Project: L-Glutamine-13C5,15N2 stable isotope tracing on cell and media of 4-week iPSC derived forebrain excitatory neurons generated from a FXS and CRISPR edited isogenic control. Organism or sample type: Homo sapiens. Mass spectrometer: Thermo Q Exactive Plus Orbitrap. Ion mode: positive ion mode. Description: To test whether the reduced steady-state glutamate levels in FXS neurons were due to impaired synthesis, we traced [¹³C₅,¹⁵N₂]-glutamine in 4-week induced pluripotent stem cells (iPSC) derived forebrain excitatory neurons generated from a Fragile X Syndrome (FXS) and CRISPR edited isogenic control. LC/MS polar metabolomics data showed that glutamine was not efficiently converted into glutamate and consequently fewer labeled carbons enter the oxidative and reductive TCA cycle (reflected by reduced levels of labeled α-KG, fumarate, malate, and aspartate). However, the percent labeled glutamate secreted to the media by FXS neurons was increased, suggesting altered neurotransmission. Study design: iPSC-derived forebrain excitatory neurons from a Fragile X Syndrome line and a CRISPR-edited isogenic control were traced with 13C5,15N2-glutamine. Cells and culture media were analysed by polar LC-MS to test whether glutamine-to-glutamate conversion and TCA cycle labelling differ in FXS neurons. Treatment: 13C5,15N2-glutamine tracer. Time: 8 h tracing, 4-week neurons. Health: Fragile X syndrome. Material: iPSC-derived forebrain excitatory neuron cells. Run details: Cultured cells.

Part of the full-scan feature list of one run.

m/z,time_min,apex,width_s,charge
131.118,15.72,4.6e6,12,-
87.092,15.74,1.5e6,199,-
123.041,15.74,1.5e6,6,-
115.123,15.79,1.9e6,10,-
74.097,15.81,1.7e7,9,-
131.118,15.81,3.9e6,6,-
123.041,15.81,1.4e6,17,-
88.076,15.86,7.2e6,12,-
114.092,15.86,1.6e6,68,-
113.108,15.88,5.9e6,27,-
123.055,15.88,3.0e6,19,-
128.954,16.00,3.3e6,24,-
123.055,16.00,2.9e6,9,-
131.118,16.03,5.1e6,9,-
147.113,16.03,2.6e6,74,-
88.076,16.05,7.5e6,16,-
74.097,16.08,1.8e7,19,-
74.097,16.20,1.7e7,13,-
114.092,16.27,1.6e6,17,-
128.954,16.32,4.3e6,10,-
74.097,16.34,1.8e7,23,-
131.118,16.34,5.1e6,19,-
123.056,16.36,3.1e6,22,-
